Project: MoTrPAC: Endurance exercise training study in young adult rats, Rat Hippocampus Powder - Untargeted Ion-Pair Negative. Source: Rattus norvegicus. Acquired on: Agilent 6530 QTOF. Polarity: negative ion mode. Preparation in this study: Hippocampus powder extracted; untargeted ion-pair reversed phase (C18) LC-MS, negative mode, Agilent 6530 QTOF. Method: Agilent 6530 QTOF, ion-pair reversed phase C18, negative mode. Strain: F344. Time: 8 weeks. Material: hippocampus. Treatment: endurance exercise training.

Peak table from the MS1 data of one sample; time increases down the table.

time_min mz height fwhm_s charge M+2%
10.71 1035.173 3.4e3 7 1 -
10.71 828.113 2.5e3 5 1 -
10.71 533.174 2.0e3 6 - -
10.71 869.125 1.7e3 9 1 -
10.71 910.116 1.6e3 5 1 -
10.71 1142.132 1.3e3 5 - -
10.72 891.109 3.0e3 7 1 17
10.72 497.065 1.5e3 6 - -
10.72 771.070 1.4e3 7 - -
10.72 463.113 1.1e3 6 - -
10.74 1057.155 1.9e3 8 1 -
10.74 976.087 1.7e3 8 - -
10.77 621.037 3.5e3 9 1 -
10.79 1127.201 1.6e3 5 1 -
10.79 1149.179 1.1e3 4 - -
10.81 302.052 4.7e3 7 - -
10.81 707.077 4.0e3 6 1 -
10.81 1028.146 3.6e3 5 1 -
10.81 638.031 3.6e3 7 - -
10.81 729.058 2.4e3 6 - -
10.81 1050.128 2.0e3 5 1 -
10.81 751.042 1.4e3 7 - -
10.81 1094.092 1.1e3 5 - -
10.82 1192.089 4.6e3 5 1 -
10.82 1006.165 4.3e3 5 1 -
10.82 775.178 2.6e3 6 1 -
10.82 342.044 2.5e3 7 1 -
10.82 240.051 1.6e3 6 - -
10.82 797.158 1.4e3 4 - -
10.82 1072.114 1.3e3 6 1 -
10.82 879.972 1.1e3 5 - -
10.82 667.122 1.1e3 4 - -
10.82 660.010 1.1e3 6 - -
10.84 755.074 2.6e3 7 - -
10.86 1012.983 4.2e3 7 1 -
10.86 893.003 2.9e3 10 1 -
10.86 558.900 1.7e3 7 - -
10.86 827.058 1.5e3 7 - -
10.86 961.102 1.4e3 6 - -
10.86 744.081 1.3e3 9 - -
10.86 427.021 1.2e3 9 - -
10.86 587.980 1.2e3 9 1 -
10.86 1170.103 1.1e3 7 - -
10.86 939.120 1.1e3 9 - -
10.87 914.983 1.6e3 9 - -
10.87 561.908 1.5e3 7 - -
10.87 1078.932 1.5e3 6 1 -
10.89 1034.965 4.2e3 7 1 17
10.89 612.948 3.1e3 9 - -
10.89 1056.946 2.4e3 6 1 -
10.89 549.952 1.8e3 8 1 -
10.89 634.929 1.8e3 8 - -
10.89 744.086 1.3e3 8 - -
10.89 824.181 1.0e3 6 - -
10.91 728.153 1.3e3 8 - -
10.94 768.182 1.6e3 8 1 -
10.94 719.907 1.3e3 12 - -
10.97 652.046 3.0e3 8 1 -
10.97 674.028 1.1e3 7 - -
11.04 663.046 1.2e3 7 - -
11.19 194.988 2.0e3 9 - -
11.19 379.296 1.1e3 10 - -
11.21 132.924 3.4e3 16 - -
11.21 84.991 2.8e3 9 - -
11.21 194.990 2.5e3 9 - -
11.21 459.195 1.7e3 4 - -
11.21 395.149 1.4e3 9 - -
11.21 377.190 1.4e3 12 - -
11.22 178.977 3.5e3 8 - -
11.22 443.182 2.1e3 6 - -
11.22 945.131 2.0e3 7 - -
11.22 130.993 1.4e3 10 - -
11.24 1146.067 3.6e3 9 1 34
11.24 1168.050 1.5e3 9 1 35
11.24 241.010 1.5e3 11 - -
11.27 1082.168 2.9e3 5 2 -
11.27 535.083 2.2e3 6 - -
11.27 259.000 1.0e3 20 - -
11.29 112.986 2.7e3 11 - -
11.29 838.127 2.4e3 6 - -
11.29 1093.653 1.8e3 5 - -
11.29 1131.102 1.2e3 7 1 -
11.31 226.994 2.1e3 21 - -
11.31 1104.148 1.3e3 6 2 -
11.31 1129.088 1.1e3 7 - -
11.32 115.921 2.2e3 12 - -
11.32 207.013 1.4e3 4 - -
11.36 999.316 1.6e3 7 1 46
11.36 908.043 1.6e3 10 1 -
11.37 892.068 1.5e3 7 - -
11.37 886.058 1.2e3 6 - -
11.37 1191.254 1.1e3 8 1 -
11.37 1106.275 1.0e3 6 1 -
11.39 930.026 1.2e3 7 1 -
11.39 1014.999 1.1e3 7 - -
11.47 937.058 1.2e3 7 1 -
11.49 830.099 2.9e3 7 1 -
11.49 852.085 1.1e3 7 - -
11.52 402.298 2.5e3 11 - -
11.52 399.323 2.5e3 9 1 -
